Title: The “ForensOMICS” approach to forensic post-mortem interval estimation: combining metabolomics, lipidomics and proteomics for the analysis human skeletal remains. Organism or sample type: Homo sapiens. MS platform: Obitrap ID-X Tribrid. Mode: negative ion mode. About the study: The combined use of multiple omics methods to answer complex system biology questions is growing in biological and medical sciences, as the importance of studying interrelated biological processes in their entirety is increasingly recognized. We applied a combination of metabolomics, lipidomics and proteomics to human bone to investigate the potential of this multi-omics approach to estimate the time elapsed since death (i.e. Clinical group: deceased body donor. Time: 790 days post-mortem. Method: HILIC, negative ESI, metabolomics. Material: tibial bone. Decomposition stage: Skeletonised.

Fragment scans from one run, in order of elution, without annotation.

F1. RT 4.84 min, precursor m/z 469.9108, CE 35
strong (>30%): 115.8978 129.9750 163.1744 226.2132 334.0714

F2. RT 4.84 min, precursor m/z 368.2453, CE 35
strong (>30%): 199.0450 224.0763 296.0969 324.0919
medium (5-30%): 81.0289 111.1516 200.8783 215.2596 217.7581 226.8920

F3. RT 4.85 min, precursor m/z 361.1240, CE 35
strong (>30%): 61.9879
medium (5-30%): 84.8641 126.0651 134.9890 155.8238 181.0898 275.9375

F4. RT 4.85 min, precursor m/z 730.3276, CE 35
strong (>30%): 100.9335 158.9751 462.2875 552.3391 594.3865 684.4375
medium (5-30%): 104.0393 111.0098 134.0081 180.1020 358.8214 513.0184

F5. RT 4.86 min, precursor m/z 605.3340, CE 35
strong (>30%): 100.9330 115.9200 158.9745
medium (5-30%): 316.3701 597.8116

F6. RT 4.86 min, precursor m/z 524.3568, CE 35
strong (>30%): 74.9644 85.9554 97.9045 100.0788 130.8720 140.1492 383.8662 466.5090

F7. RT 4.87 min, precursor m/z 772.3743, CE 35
strong (>30%): 100.9332 158.9744 356.3172 462.2841 506.5611 532.0435 594.3840 610.0155 726.4781
medium (5-30%): 103.0627 103.9149 116.9692 118.9303 125.1594 164.1434 197.8651

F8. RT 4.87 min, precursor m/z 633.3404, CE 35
strong (>30%): 107.0879 135.1255 155.2033 162.8621 174.9191 367.7715 484.9652 523.0342 597.2785

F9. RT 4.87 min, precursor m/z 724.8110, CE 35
strong (>30%): 112.9857 113.8721 162.0226 248.9002 269.8889 295.1069 351.0665 477.0649 513.4818 597.7554 630.4388

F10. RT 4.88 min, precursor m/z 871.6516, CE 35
strong (>30%): 811.6306
medium (5-30%): 93.0049 94.8590 168.0422 183.1044 203.1234 213.8083 234.8554 236.2706 286.0253 639.9559

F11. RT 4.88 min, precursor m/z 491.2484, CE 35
strong (>30%): 100.9330 158.9747
medium (5-30%): 108.9293 115.9199 185.2028 219.2216 331.2657 439.1279 445.3519 454.0787

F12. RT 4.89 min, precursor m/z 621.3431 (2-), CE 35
strong (>30%): 173.4061
medium (5-30%): 114.4649 115.9200 120.7589 130.1738 130.5228 158.9745 193.5290 236.8752 253.5159 268.1064 296.8826 351.5952 360.3741 418.9914 746.2548 919.1660 1227.5006

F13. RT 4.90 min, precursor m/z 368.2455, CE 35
strong (>30%): 224.0760 296.0964 324.0918
medium (5-30%): 117.0864 199.0443 222.2499 243.0412 249.7274 263.8944

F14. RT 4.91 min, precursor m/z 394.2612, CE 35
strong (>30%): 68.9703 90.9289 116.0499 158.8616 191.9452 199.9294 211.0636 259.9696 308.8268 322.1239
medium (5-30%): 143.9820

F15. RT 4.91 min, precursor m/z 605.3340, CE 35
strong (>30%): 100.9330 115.9202 158.9745
medium (5-30%): 132.9233 324.6998 392.4266

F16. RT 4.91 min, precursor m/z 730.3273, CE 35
strong (>30%): 100.9337 462.2881 552.3391 594.3852 684.4366
medium (5-30%): 86.9422 115.9206 286.8345 289.8593 314.1931 375.2387 466.9608 655.4841

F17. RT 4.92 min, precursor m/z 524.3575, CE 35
strong (>30%): 77.0292 126.9779 132.8370 137.1250 161.9946 245.2590

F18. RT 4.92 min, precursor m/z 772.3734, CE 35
strong (>30%): 100.9331 158.9748 200.1082 349.2851 393.7064 412.1660 462.2838 482.4117 594.3813 726.4757
medium (5-30%): 95.9746 115.9200 126.8641 131.8327 142.9639 143.0585 163.9664 170.9090

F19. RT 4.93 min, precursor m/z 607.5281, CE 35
strong (>30%): 93.8612 100.9331 111.0141 132.9831 299.2552 325.2741 347.1465 392.9571 393.3344 403.2095 512.0755 520.4448 528.5916 607.5306

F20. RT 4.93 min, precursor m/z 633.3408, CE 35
strong (>30%): 83.9164 93.9720 121.1088 142.0645 257.7538 289.9059 308.0882 322.9059 359.9528 365.7808

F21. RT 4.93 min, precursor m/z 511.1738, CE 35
strong (>30%): 102.9561 333.0717 465.1671
medium (5-30%): 112.9853 119.9279 238.9303 260.8814

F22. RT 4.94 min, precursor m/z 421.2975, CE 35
strong (>30%): 89.0240 108.1255 148.9559 216.9438 357.2822

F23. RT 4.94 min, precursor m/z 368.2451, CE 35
strong (>30%): 224.0761 296.0962 324.0912
medium (5-30%): 117.8847 156.9975 297.3719 342.7725

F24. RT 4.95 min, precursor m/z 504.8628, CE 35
strong (>30%): 164.9266 459.3249
medium (5-30%): 70.9975 75.8841 116.9271 174.9557 195.8233 207.1374 266.2395 285.1544 391.1203 413.0489

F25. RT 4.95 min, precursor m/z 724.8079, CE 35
strong (>30%): 105.0571 112.9856 139.9711 155.8065 248.9011 316.8873 370.8152 419.9763 452.8636 509.8211

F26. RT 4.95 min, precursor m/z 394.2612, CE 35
strong (>30%): 116.0499 191.9456 259.9693
medium (5-30%): 75.0460 90.8621 98.8669 100.0654 120.9606 144.8802 162.0615 199.8703

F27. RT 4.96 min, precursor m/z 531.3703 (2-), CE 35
strong (>30%): 173.4062
medium (5-30%): 102.6137 107.7037 109.6267 121.6305 132.4827 134.2500 135.7141 140.3468 140.7488 279.8987 520.4746 527.0700 573.4654 611.1843 642.6160 963.6618 1007.6628

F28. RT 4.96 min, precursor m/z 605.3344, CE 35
strong (>30%): 100.9330 115.9200 158.9745
medium (5-30%): 90.9714 112.9850 137.8659 176.8896 289.2177 347.8692 388.8546 393.2128

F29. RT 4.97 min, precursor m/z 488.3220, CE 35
strong (>30%): 104.0759 153.1497 213.1790 215.9870 239.0013

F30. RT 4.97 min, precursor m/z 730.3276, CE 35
strong (>30%): 100.9336 158.9757 462.2881 552.3382 594.3803 684.4361
medium (5-30%): 115.9206

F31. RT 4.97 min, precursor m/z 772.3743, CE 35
strong (>30%): 100.9330 115.9200 157.9100 158.9747 188.9651 224.9734 462.2858 555.3429 594.3809
medium (5-30%): 118.0209

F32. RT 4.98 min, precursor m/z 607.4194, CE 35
strong (>30%): 100.9326 107.0362 138.1160 158.9749 161.9505 190.0481 199.1653 568.8855

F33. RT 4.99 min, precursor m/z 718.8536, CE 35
strong (>30%): 128.0957 151.9901 174.9563 212.8111 242.9436 305.0393 310.8719 310.9300 437.7415 462.5408 514.8986 639.8607 672.3660

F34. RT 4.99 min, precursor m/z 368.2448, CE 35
strong (>30%): 224.0760 296.0968 324.0919
medium (5-30%): 67.0072 82.9517 103.8955 108.8862 122.9185 199.0446 268.0642 297.3452 307.8843 350.6691

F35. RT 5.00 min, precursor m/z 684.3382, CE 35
strong (>30%): 90.9444 112.9847 128.9108 215.1186 337.0278 347.3307 366.7365 413.1975 506.3209 638.4177

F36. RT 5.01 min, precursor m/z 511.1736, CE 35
strong (>30%): 102.9562 333.0715 465.1691
medium (5-30%): 112.9851 179.7974 179.8183 183.8726 238.8703 238.9311 349.3371 384.7333

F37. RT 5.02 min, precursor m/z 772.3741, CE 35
strong (>30%): 100.9329 115.9198 158.9747 223.7961 445.9770 462.2835 594.3816 726.4761
medium (5-30%): 129.8982 133.0028 137.1757 148.1028 158.0868 158.9423 207.0282

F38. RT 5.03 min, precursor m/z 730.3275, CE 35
strong (>30%): 100.9335 158.9757 462.2886 552.3382 594.3852 684.4357
medium (5-30%): 85.8736 115.9207 116.8723 119.8332 121.0317 228.2852 259.7986 381.9684 665.8823

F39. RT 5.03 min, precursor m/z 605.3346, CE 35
strong (>30%): 100.9330 115.9201 158.9746
medium (5-30%): 102.1177 112.9849 121.8995 188.1135 259.2132 425.0592 474.0747

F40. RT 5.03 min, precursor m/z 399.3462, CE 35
strong (>30%): 399.3465
medium (5-30%): 114.0501 168.1065 251.2046

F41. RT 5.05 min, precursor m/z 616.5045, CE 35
strong (>30%): 480.2957 570.3450
medium (5-30%): 375.2384 462.2863 480.3305 552.3332 554.3142
weak (<5%): 119.0169 347.3061

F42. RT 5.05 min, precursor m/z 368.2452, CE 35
strong (>30%): 224.0759 296.0970 324.0918
medium (5-30%): 73.0209 87.9444 199.0448 223.1909 268.0660 324.6528

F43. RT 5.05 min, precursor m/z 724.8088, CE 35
strong (>30%): 112.9857 180.9129 187.2151 316.8884 384.8738 466.1342 468.0694

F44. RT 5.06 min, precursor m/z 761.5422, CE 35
strong (>30%): 168.0423 701.5212
medium (5-30%): 108.9661 132.0071 165.8991 177.9606 207.9568 233.2116 346.4272 351.1401 351.4214 388.7023 408.9139 424.0517 486.5842 556.7442 666.3501

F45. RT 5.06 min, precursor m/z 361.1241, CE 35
strong (>30%): 61.9879
medium (5-30%): 74.1087 98.1186 104.9206 120.9824 200.1362 200.9276 245.1023

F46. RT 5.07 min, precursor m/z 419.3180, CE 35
strong (>30%): 89.0238 148.9563 203.1130 216.9436
medium (5-30%): 156.8945 388.8179

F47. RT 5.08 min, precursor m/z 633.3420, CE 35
strong (>30%): 127.8730 139.0919 145.9156 153.9690 165.8517 270.8990 440.6937

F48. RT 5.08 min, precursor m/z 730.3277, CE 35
strong (>30%): 100.9336 158.9753 462.2885 552.3394 594.3852 684.4359
medium (5-30%): 95.9855 115.9209 163.8704 336.2723 493.2847 507.4189

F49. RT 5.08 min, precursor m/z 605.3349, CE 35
strong (>30%): 100.9331 115.9201 158.9747
medium (5-30%): 150.0521 428.0530 570.7722 586.1275

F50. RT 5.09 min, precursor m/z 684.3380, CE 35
strong (>30%): 112.9850 158.0680 262.0301 276.9719 323.9034 327.7935 369.7209 376.3242 460.7405 487.3372 505.3169 506.3230 522.6855 638.4179

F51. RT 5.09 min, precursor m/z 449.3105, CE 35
strong (>30%): 78.1048 150.9263 243.9910 306.7366 313.2681 383.3499

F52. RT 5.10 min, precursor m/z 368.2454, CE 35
strong (>30%): 224.0762 296.0968 324.0917
medium (5-30%): 69.0767 130.8889 138.9766 183.0497 199.0444 227.8773 236.0402 343.7722

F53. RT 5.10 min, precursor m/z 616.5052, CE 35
strong (>30%): 480.2956 570.3456
medium (5-30%): 186.2007 375.2372 462.2840
weak (<5%): 77.0352 83.9248 115.0587 148.8679 275.0369 280.0964 332.2159 477.1089 557.2084

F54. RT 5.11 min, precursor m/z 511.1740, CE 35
strong (>30%): 102.9562 238.9302 260.8814 333.0715 465.1689
medium (5-30%): 109.0441 179.0408 303.7773 475.6548 501.5125

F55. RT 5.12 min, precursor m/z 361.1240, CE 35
strong (>30%): 61.9879
medium (5-30%): 102.0500 181.8775 330.3558

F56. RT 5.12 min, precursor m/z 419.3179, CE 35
strong (>30%): 89.0238 357.2821
medium (5-30%): 117.0766 356.1173

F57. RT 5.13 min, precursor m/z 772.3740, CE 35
strong (>30%): 100.9329 115.9200 158.9743 462.2844 594.3812 726.4755
medium (5-30%): 108.9892 120.9430 124.0391 127.8806 231.1003 351.9117 428.2055 433.2087 437.3085 595.6675 626.2899 684.2206

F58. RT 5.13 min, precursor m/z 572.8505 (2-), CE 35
strong (>30%): 173.4009 173.4102
medium (5-30%): 108.4886 109.9924 125.4823 130.6519 130.6580 164.9265 174.6905 174.9548 203.0357 225.2960 268.4350 368.8887 526.3387 755.6506

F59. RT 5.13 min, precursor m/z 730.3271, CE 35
strong (>30%): 100.9336 158.9749 462.2874 552.3380 594.3847 684.4354
medium (5-30%): 99.9718 141.1426 285.9828 306.7856 426.7907 447.2790 480.8225

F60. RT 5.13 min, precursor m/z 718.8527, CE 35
strong (>30%): 90.9151 163.8322 174.9562 179.0138 190.1624 262.2563 374.8178 402.9339 673.9606 705.1772

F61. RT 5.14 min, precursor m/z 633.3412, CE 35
strong (>30%): 82.9521 147.1085 154.0720 201.1861 220.2517 400.4547 441.9083 531.2401 628.1492

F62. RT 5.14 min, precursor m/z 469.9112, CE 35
strong (>30%): 129.9751 152.1481 258.9324 430.9994

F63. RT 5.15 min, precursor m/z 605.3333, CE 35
strong (>30%): 100.9330 115.9200 158.9746
medium (5-30%): 121.0962 152.0936 181.9706 227.0408 268.1969 335.8093 486.1240

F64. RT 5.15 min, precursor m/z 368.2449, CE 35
strong (>30%): 224.0763 324.0918
medium (5-30%): 129.8986 164.0949 186.8595 188.2385 199.0443 296.0965

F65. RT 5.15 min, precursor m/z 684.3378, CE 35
strong (>30%): 98.0879 112.9848 230.8139 416.3634 506.3216 547.3423 549.0796 557.8226 614.6447

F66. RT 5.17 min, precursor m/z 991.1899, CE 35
strong (>30%): 100.9332 109.0896 158.9749 342.8594 365.8321 383.2706 397.3552 599.3073

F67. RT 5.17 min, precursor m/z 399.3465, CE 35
strong (>30%): 255.2809 399.3463
medium (5-30%): 146.8699 156.9053 168.0784 299.3007

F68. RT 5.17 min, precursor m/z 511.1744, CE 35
strong (>30%): 102.9564 315.0611 333.0716 465.1687
medium (5-30%): 112.9854 125.0115 228.0145 418.6849

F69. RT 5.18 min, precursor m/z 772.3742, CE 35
strong (>30%): 100.9329 115.9198 158.9746 462.2839 594.3798 695.6230 726.4787
medium (5-30%): 88.8678 97.9822 126.1096 166.9275 206.8532 344.6526 673.3133

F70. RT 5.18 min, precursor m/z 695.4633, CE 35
strong (>30%): 130.1107 147.0561 152.8897 289.1020 297.2914 388.0551 695.4651

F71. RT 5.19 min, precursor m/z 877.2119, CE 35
strong (>30%): 91.0215 165.0401 223.0271 224.0276 239.0585 431.6805 455.7149 651.1419
medium (5-30%): 98.9150 100.9914 108.8746 132.1040 137.1685 271.8462 302.0800 318.2699 495.5593 766.1113

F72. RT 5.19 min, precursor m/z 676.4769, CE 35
strong (>30%): 630.4727
medium (5-30%): 88.9845 219.1352 260.9879 609.8568

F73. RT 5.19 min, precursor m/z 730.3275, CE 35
strong (>30%): 100.9334 462.2883 552.3389 594.3806 684.4363
medium (5-30%): 201.1091 304.1860 416.6873 607.5304 681.7111

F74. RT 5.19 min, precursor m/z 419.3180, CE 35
strong (>30%): 89.0238 148.9560 357.2812
medium (5-30%): 70.8930 95.9262 97.0451 138.0480 149.8390 212.9494 220.1413 233.9197 318.7452
